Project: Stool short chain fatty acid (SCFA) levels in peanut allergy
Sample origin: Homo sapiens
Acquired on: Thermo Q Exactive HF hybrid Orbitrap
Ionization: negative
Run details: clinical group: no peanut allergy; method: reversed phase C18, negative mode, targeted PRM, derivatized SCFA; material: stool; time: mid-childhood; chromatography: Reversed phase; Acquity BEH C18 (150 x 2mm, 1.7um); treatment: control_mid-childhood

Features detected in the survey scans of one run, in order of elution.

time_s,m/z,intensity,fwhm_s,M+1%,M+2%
277,280.0689,1.4e4,18,-,-
277,183.0671,1.4e4,11,-,-
277,173.0228,1.4e4,7,-,-
277,190.8879,1.4e4,8,-,-
277,163.0270,1.4e4,6,-,-
277,210.0629,1.4e4,8,-,-
277,213.0547,1.2e4,7,-,-
277,223.0834,6.2e4,44,-,-
277,184.0721,5.6e4,56,-,-
277,239.0785,4.7e4,43,-,-
277,225.0627,4.5e4,44,-,-
277,159.0304,3.9e4,34,-,-
277,262.0947,3.8e4,44,-,-
277,230.0681,3.6e4,48,-,-
277,159.0402,3.1e4,33,-,-
277,266.0896,3.0e4,37,-,-
277,195.0882,3.0e4,53,-,-
277,173.0827,3.0e4,35,-,-
277,192.0409,2.9e4,36,-,-
277,249.0630,2.7e4,41,-,-
277,282.0845,2.5e4,30,-,-
277,153.0409,2.4e4,40,-,-
277,163.0086,2.3e4,13,-,-
277,226.0830,2.3e4,36,-,-
277,265.0944,2.3e4,35,-,-
277,196.0359,2.1e4,46,-,-
277,233.0790,2.0e4,31,-,-
277,240.0737,1.8e4,35,-,-
277,321.0954,1.7e4,17,-,-
277,178.0251,1.7e4,19,-,-
277,303.0849,1.6e4,27,-,-
277,209.0176,1.4e4,6,-,-
277,332.1116,1.4e4,2,-,-
277,180.0520,1.3e4,6,-,-
277,171.8314,1.3e4,4,-,-
277,225.0549,1.2e4,2,-,-
277,238.0831,1.1e4,5,-,-
277,153.8677,1.1e4,3,-,-
277,208.0360,1.1e4,2,-,-
277,190.0729,6.0e4,76,-,-
277,176.0225,3.3e4,35,-,-
277,194.0678,3.1e4,41,-,-
277,258.0998,2.4e4,37,-,-
277,174.0415,2.2e4,29,-,-
277,228.0624,2.1e4,47,-,-
277,157.0246,2.0e4,41,-,-
277,272.0792,1.9e4,24,-,-
277,153.0773,1.5e4,19,-,-
277,300.1216,1.3e4,6,-,-
277,152.0820,1.5e4,9,-,-
277,181.0360,1.3e4,10,-,-
278,269.0893,1.9e4,52,-,-
278,250.0581,1.5e4,14,-,-
278,328.1166,1.4e4,8,-,-
278,186.0429,1.2e4,2,-,-
278,277.1055,2.1e4,33,-,-
278,174.0666,4.6e4,57,-,-
278,158.0351,3.6e4,50,-,-
278,183.0517,3.5e4,46,-,-
278,287.0900,2.5e4,28,-,-
278,155.0355,2.3e4,33,-,-
278,229.0497,2.3e4,56,-,-
278,292.1054,2.2e4,45,-,-
278,240.0890,2.1e4,57,-,-
278,185.0828,1.9e4,44,-,-
278,218.0336,1.8e4,24,-,-
278,227.0682,1.8e4,29,-,-
278,153.0490,1.8e4,46,-,-
278,242.0781,1.7e4,31,-,-
278,241.0498,1.7e4,34,-,-
278,161.0348,1.6e4,15,-,-
278,307.1162,1.5e4,32,-,-
278,283.0951,1.4e4,8,-,-
278,298.1059,1.4e4,47,-,-
278,344.1114,1.4e4,4,-,-
278,206.0334,1.3e4,21,-,-
278,211.0736,1.3e4,5,-,-
278,183.0881,1.2e4,3,-,-
279,326.0998,2.1e4,5,-,-
279,270.0846,1.3e4,2,-,-
279,312.0953,1.3e4,4,-,-
279,150.0664,2.6e4,42,-,-
279,229.0730,1.8e4,33,-,-
279,174.0247,1.7e4,54,-,-
279,302.1009,1.6e4,32,-,-
279,279.0736,1.2e4,8,-,-
279,156.0769,1.2e4,3,-,-
279,347.1111,1.1e4,4,-,-
279,174.0510,1.1e4,1,-,-
280,151.0392,1.2e4,3,-,-
280,217.0496,1.1e4,2,-,-
280,174.9144,1.0e4,2,-,-
280,308.1001,2.0e4,33,-,-
280,152.0820,1.2e4,1,-,-
280,263.0899,2.1e4,49,-,-
280,279.0848,1.9e4,42,-,-
280,257.0893,1.6e4,29,-,-
280,228.9552,1.3e4,3,-,-
280,186.0430,1.2e4,4,-,-
280,265.8900,1.1e4,2,-,-
